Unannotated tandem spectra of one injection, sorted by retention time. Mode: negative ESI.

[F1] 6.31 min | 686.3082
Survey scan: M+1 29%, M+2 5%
517.292;88 641.579;100

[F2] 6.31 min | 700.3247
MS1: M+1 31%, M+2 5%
305.003;13 312.292;100 313.296;17 456.273;12 476.272;11
496.284;11 516.287;21 560.262;9 641.545;8 641.580;19
642.574;11 654.597;11

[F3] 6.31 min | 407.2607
152.967;4 389.255;100 390.258;26 391.257;5 407.265;20

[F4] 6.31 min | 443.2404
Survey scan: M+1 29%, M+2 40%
112.985;71 365.165;100

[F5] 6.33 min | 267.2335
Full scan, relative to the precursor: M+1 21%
267.234;100

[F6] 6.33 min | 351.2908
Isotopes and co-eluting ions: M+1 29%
161.097;11 351.290;100

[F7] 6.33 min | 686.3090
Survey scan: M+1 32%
312.292;100

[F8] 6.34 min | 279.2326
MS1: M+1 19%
279.233;100

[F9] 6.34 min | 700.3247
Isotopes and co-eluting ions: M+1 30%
264.991;13 312.291;100 313.294;23 476.276;21 516.267;14
516.289;20 641.569;31 641.583;33 642.575;21

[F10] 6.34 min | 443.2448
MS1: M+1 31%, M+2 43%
112.987;100 425.135;75

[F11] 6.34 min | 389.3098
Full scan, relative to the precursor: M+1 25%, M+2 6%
329.285;100

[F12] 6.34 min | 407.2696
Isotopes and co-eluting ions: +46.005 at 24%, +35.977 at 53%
152.967;4 389.255;100 390.258;21 391.249;3 407.265;29

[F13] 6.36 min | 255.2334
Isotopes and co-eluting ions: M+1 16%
154.949;21 255.235;100

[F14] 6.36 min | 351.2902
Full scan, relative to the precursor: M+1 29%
351.291;100

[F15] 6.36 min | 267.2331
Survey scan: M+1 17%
119.620;11 267.235;100

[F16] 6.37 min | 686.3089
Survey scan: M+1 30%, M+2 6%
312.290;100 641.571;55

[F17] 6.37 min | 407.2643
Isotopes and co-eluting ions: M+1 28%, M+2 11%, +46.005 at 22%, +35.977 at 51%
152.969;4 389.255;100 390.258;26 391.249;6 407.269;25

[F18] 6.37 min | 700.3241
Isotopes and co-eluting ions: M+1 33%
312.291;100 313.297;40 476.282;13 516.292;15 641.568;49

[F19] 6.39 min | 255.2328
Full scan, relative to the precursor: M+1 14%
186.227;45 255.234;100

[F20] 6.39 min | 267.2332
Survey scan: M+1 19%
267.234;100

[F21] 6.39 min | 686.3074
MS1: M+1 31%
312.289;78 496.281;100 641.579;88

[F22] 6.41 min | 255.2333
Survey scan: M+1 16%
255.233;100

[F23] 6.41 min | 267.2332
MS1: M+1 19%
267.233;100

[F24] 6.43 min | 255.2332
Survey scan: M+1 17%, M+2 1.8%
255.233;100

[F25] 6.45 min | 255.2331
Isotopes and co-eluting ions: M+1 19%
255.234;100

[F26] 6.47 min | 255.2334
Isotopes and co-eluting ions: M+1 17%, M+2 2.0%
255.232;100

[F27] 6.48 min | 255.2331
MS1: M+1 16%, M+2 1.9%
255.233;100

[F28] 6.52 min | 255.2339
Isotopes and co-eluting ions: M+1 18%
137.444;3 255.233;100

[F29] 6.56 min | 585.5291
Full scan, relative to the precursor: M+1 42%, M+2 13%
255.233;100 256.237;13

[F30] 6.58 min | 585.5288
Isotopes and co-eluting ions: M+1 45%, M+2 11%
255.233;100 256.237;15

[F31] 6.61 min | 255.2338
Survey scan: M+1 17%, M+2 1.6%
237.222;1 255.233;100

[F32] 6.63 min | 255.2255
230.780;100

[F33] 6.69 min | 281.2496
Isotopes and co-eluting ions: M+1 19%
281.249;100

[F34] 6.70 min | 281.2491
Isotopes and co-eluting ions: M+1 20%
205.982;10 281.250;100

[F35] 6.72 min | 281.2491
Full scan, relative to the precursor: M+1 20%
281.248;100

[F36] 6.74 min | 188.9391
126.872;14 126.905;100

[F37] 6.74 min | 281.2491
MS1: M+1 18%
163.712;4 281.249;100

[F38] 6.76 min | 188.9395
126.905;100

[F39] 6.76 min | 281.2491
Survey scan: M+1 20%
281.250;100

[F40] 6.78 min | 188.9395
126.905;100

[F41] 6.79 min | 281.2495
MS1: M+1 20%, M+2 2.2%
281.249;100

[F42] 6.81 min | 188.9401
126.905;100

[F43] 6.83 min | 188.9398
126.905;100 188.940;30

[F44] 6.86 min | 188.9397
126.904;100 188.939;18

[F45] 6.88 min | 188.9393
126.905;100 188.940;18

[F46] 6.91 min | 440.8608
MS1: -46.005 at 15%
294.906;40 334.898;100 400.867;31

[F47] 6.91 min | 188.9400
126.905;100 188.939;96

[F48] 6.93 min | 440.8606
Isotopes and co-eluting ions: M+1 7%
294.904;97 296.909;17 334.897;100 398.854;16 400.870;44
406.490;18

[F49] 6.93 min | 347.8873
294.906;100

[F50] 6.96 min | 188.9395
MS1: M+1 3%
126.905;100 188.940;36

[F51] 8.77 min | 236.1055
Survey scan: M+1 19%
177.091;100

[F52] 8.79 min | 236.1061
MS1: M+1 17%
203.074;100

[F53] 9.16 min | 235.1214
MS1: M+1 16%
177.093;100 177.106;32 207.138;58 216.862;30

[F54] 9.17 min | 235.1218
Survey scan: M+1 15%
177.093;100 220.096;43 235.123;81

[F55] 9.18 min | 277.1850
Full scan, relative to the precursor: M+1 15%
277.177;82 277.184;100

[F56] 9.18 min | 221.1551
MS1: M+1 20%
221.156;100

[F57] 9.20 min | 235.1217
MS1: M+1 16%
177.093;100 220.089;39 235.121;83

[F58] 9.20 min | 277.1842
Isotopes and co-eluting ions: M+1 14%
277.181;100

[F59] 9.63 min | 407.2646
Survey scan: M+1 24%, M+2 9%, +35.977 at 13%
389.254;100 390.257;50 407.264;45

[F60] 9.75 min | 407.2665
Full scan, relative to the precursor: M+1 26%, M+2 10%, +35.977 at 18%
389.254;100 390.259;31 391.258;14 407.266;42

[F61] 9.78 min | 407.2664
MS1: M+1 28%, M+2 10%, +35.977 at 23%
389.255;100 390.253;16 407.264;37

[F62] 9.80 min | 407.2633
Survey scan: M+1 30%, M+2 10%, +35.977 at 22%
328.280;5 389.256;100 390.259;32 407.267;26

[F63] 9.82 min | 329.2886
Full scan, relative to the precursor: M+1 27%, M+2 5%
313.254;5 329.287;100

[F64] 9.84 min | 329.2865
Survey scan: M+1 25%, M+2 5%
246.893;3 311.280;11 312.283;4 313.256;21 329.287;100

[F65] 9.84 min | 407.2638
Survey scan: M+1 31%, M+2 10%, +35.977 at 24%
389.255;100 390.257;28 391.240;7 407.266;53

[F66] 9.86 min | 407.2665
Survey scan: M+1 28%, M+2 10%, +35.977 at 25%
389.255;100 390.258;28 407.265;30

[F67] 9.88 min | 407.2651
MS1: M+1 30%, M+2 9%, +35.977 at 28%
389.255;100 390.259;9 391.238;4 407.264;26

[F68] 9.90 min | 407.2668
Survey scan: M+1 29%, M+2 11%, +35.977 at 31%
388.276;7 389.255;100 390.257;15 391.236;6 407.267;54

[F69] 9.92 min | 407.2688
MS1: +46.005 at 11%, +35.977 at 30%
389.255;100 390.260;27 391.256;8 407.264;36

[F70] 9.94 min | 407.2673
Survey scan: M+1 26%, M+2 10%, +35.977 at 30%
389.255;100 390.258;24 407.266;50

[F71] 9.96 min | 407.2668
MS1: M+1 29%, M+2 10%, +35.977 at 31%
389.256;100 390.256;26 391.255;16 407.265;37

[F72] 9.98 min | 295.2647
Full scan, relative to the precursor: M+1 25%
221.155;16 295.266;100

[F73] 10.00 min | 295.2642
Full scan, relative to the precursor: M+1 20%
294.953;8 295.264;100

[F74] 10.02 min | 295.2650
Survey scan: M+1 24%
295.265;100

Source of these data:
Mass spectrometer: Bruker timsTOF
Run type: blank
This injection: chromatography: Reversed phase; Phenomenex Kinetex C18 (50 x 2.1mm,1.7um); month: no; temp: no; sample source: Wash
Title: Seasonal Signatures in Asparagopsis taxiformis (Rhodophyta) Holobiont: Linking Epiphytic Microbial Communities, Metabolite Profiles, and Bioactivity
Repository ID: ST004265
